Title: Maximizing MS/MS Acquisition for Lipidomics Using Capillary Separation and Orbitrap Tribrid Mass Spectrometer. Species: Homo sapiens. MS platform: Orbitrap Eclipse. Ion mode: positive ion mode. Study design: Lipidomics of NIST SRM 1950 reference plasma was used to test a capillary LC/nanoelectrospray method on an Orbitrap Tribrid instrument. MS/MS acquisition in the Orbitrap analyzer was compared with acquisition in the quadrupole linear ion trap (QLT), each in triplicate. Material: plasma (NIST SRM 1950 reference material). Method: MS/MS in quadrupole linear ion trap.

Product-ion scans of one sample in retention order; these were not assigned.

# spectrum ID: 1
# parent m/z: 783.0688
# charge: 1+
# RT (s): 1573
1. 86.0551 ... 10
2. 124.9990 ... 3
3. 146.9821 ... 19
4. 184.0560 ... 100
5. 185.0580 ... 15
6. 578.5910 ... 11
7. 599.5060 ... 6
8. 600.5770 ... 22
9. 723.5500 ... 2
10. 724.5710 ... 13
//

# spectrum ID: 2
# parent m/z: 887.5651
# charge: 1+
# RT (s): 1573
1. 95.0640 ... 13
2. 104.0140 ... 11
3. 184.0630 ... 100
4. 185.1050 ... 9
5. 268.0210 ... 9
6. 287.9741 ... 6
7. 341.1770 ... 46
8. 502.4590 ... 5
9. 547.7310 ... 7
10. 627.5511 ... 8
//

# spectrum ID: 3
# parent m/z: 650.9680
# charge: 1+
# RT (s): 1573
1. 340.8291 ... 23
2. 354.6510 ... 34
3. 382.7650 ... 30
4. 383.1600 ... 23
5. 466.7791 ... 54
6. 481.8321 ... 37
7. 508.7440 ... 34
8. 523.6660 ... 41
9. 550.9091 ... 100
10. 582.8890 ... 40
//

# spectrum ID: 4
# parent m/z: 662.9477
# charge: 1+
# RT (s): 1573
1. 415.6960 ... 34
2. 430.4720 ... 43
3. 444.9570 ... 33
4. 457.9980 ... 44
5. 472.8091 ... 28
6. 499.7640 ... 62
7. 512.1260 ... 28
8. 514.7271 ... 100
9. 541.9590 ... 70
10. 623.6901 ... 35
//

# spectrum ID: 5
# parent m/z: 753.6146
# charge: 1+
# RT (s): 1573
1. 125.0470 ... 1
2. 184.0690 ... 100
3. 185.0070 ... 30
4. 186.0551 ... 12
5. 570.6180 ... 7
//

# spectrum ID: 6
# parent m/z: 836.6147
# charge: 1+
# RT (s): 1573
1. 86.0660 ... 7
2. 125.0141 ... 3
3. 184.0791 ... 100
4. 185.0891 ... 30
5. 186.0500 ... 11
6. 478.3830 ... 3
7. 479.3820 ... 2
//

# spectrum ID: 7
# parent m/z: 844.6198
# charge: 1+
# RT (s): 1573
1. 86.0640 ... 19
2. 184.0780 ... 100
3. 264.2890 ... 13
4. 478.2581 ... 9
5. 504.4160 ... 9
6. 577.6130 ... 5
7. 588.3220 ... 8
8. 661.5960 ... 15
9. 739.4980 ... 4
10. 798.6340 ... 13
//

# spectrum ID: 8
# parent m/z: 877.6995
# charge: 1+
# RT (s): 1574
1. 86.0760 ... 33
2. 86.9990 ... 59
3. 104.0880 ... 22
4. 146.8690 ... 34
5. 183.9970 ... 100
6. 301.0311 ... 28
7. 504.2680 ... 15
8. 520.2421 ... 19
9. 547.0500 ... 43
10. 694.5051 ... 65
//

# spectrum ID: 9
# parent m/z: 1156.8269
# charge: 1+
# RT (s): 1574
1. 86.0520 ... 53
2. 183.8970 ... 100
3. 445.3381 ... 21
4. 478.3311 ... 83
5. 479.3130 ... 47
6. 497.2010 ... 49
7. 504.3690 ... 90
8. 505.3011 ... 41
9. 505.8321 ... 22
10. 506.4250 ... 21
//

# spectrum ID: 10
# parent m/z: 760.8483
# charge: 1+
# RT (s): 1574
1. 86.9830 ... 100
2. 99.1370 ... 20
3. 99.8860 ... 58
4. 106.9450 ... 23
5. 127.9640 ... 28
6. 182.8320 ... 41
7. 478.3650 ... 34
8. 496.4020 ... 78
9. 504.4051 ... 34
10. 577.5900 ... 36
//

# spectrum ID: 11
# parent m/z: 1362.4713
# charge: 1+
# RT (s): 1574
1. 462.7030 ... 55
2. 490.7530 ... 46
3. 574.8270 ... 49
4. 577.7610 ... 76
5. 588.7510 ... 51
6. 589.8380 ... 74
7. 616.9040 ... 100
8. 648.7150 ... 36
9. 726.8630 ... 65
10. 785.9790 ... 42
//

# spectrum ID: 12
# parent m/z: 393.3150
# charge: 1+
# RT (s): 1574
1. 57.0080 ... 100
2. 58.0330 ... 25
3. 84.9900 ... 11
4. 89.0450 ... 14
5. 150.1261 ... 13
6. 194.9311 ... 14
7. 201.9990 ... 13
8. 376.1801 ... 12
9. 377.2171 ... 9
10. 379.2720 ... 38
//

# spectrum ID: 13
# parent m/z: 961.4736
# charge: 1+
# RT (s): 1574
1. 91.0360 ... 21
2. 121.0721 ... 61
3. 127.0770 ... 19
4. 146.9691 ... 49
5. 148.9060 ... 38
6. 165.1440 ... 21
7. 166.8930 ... 68
8. 186.9340 ... 80
9. 314.2670 ... 61
10. 315.3500 ... 100
//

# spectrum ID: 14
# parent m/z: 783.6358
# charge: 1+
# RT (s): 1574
1. 125.0790 ... 2
2. 147.0390 ... 18
3. 184.0441 ... 100
4. 184.9630 ... 15
5. 577.6210 ... 2
6. 578.6070 ... 13
7. 599.5910 ... 4
8. 600.5690 ... 26
9. 724.5780 ... 14
10. 783.6320 ... 13
//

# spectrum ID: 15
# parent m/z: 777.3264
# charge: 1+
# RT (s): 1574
1. 108.9820 ... 13
2. 146.9081 ... 26
3. 184.0950 ... 100
4. 301.2340 ... 57
5. 302.2271 ... 22
6. 390.2851 ... 19
7. 478.2471 ... 18
8. 504.3210 ... 32
9. 596.5571 ... 87
10. 720.6141 ... 25
//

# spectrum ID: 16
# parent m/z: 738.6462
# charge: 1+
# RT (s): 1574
1. 86.0960 ... 4
2. 104.1391 ... 1
3. 124.9680 ... 2
4. 184.1490 ... 100
5. 185.0750 ... 12
6. 186.0251 ... 13
7. 187.0121 ... 4
//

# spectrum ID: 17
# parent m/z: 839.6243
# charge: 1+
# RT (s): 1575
1. 86.0450 ... 8
2. 87.0210 ... 6
3. 124.9800 ... 5
4. 184.0141 ... 100
5. 185.0640 ... 38
6. 186.1050 ... 21
7. 186.9361 ... 4
8. 478.3031 ... 3
9. 479.4520 ... 7
10. 579.4810 ... 4
//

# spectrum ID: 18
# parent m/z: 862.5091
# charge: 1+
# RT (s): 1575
1. 184.0560 ... 100
2. 185.0401 ... 15
3. 242.9780 ... 15
4. 287.0540 ... 21
5. 478.3690 ... 36
6. 497.1880 ... 17
7. 504.4530 ... 70
8. 505.4730 ... 17
9. 553.2210 ... 15
10. 817.6020 ... 18
//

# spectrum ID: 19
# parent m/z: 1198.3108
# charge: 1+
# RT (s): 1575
1. 86.0250 ... 66
2. 146.9050 ... 62
3. 478.0170 ... 51
4. 478.4001 ... 41
5. 478.9201 ... 69
6. 504.2331 ... 89
7. 599.6251 ... 100
8. 783.5940 ... 39
9. 815.7260 ... 45
10. 1054.2480 ... 38
//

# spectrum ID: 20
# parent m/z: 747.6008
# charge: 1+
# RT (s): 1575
1. 86.0751 ... 4
2. 124.9660 ... 2
3. 146.9400 ... 3
4. 184.0211 ... 100
5. 185.0551 ... 23
6. 186.1400 ... 8
7. 286.2730 ... 12
8. 287.2401 ... 20
9. 592.4000 ... 1
10. 623.5400 ... 6
//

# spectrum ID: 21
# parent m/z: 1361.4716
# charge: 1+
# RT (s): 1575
1. 588.8350 ... 40
2. 590.8251 ... 42
3. 615.7950 ... 74
4. 618.0530 ... 47
5. 647.0230 ... 51
6. 691.1210 ... 45
7. 697.8080 ... 100
8. 698.1580 ... 51
9. 785.0370 ... 42
10. 1093.1780 ... 46
//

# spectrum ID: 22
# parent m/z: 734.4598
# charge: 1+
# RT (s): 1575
1. 95.1100 ... 1
2. 182.9340 ... 4
3. 183.8150 ... 100
4. 478.3990 ... 8
5. 496.4120 ... 10
6. 551.5441 ... 4
//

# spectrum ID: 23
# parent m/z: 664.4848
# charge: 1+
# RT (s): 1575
1. 184.0800 ... 14
2. 495.3510 ... 16
3. 496.3550 ... 32
4. 535.3671 ... 13
5. 551.3580 ... 22
6. 552.4120 ... 100
7. 591.4240 ... 19
8. 607.3990 ... 6
9. 608.4080 ... 62
10. 664.4910 ... 18
//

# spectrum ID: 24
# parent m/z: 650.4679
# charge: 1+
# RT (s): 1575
1. 183.9810 ... 89
2. 339.2001 ... 11
3. 481.3611 ... 10
4. 482.3290 ... 6
5. 536.4161 ... 15
6. 537.3281 ... 87
7. 537.7321 ... 6
8. 538.3461 ... 100
9. 593.3271 ... 14
10. 594.3700 ... 71
//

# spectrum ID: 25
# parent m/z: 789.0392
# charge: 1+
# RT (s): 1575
1. 86.0790 ... 16
2. 184.0721 ... 100
3. 185.0901 ... 30
4. 186.0010 ... 12
5. 478.3560 ... 6
6. 479.3441 ... 9
7. 504.3060 ... 10
8. 505.3430 ... 10
9. 607.6120 ... 6
10. 731.4510 ... 9
//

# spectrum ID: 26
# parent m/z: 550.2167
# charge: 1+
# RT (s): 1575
1. 221.1910 ... 31
2. 222.2090 ... 29
3. 227.0370 ... 21
4. 239.0910 ... 57
5. 240.0930 ... 55
6. 241.1940 ... 39
7. 301.0520 ... 24
8. 384.8231 ... 100
9. 468.9780 ... 56
10. 497.2900 ... 27
//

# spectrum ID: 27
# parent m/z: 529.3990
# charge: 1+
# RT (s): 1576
1. 59.9300 ... 2
2. 86.1000 ... 9
3. 104.1100 ... 68
4. 184.0710 ... 100
5. 452.2780 ... 1
6. 470.3730 ... 3
7. 511.4261 ... 14
//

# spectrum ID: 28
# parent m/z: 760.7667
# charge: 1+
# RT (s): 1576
1. 86.9290 ... 95
2. 100.0220 ... 64
3. 104.8570 ... 13
4. 105.8850 ... 21
5. 106.9910 ... 24
6. 478.4240 ... 45
7. 496.3411 ... 100
8. 504.4130 ... 45
9. 522.4111 ... 14
10. 577.5460 ... 49
//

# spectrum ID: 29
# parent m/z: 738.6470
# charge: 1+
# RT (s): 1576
1. 81.0241 ... 2
2. 86.0960 ... 4
3. 162.9240 ... 3
4. 184.1440 ... 100
5. 185.0780 ... 24
6. 186.0701 ... 14
7. 313.2580 ... 8
8. 551.6251 ... 2
9. 557.6971 ... 2
10. 599.6251 ... 13
//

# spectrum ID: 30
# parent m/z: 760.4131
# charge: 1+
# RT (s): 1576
1. 86.9790 ... 19
2. 99.0410 ... 5
3. 127.9490 ... 5
4. 183.0330 ... 10
5. 183.8270 ... 100
6. 300.3630 ... 8
7. 478.3541 ... 6
8. 496.4330 ... 12
9. 504.4310 ... 6
10. 577.5740 ... 6
//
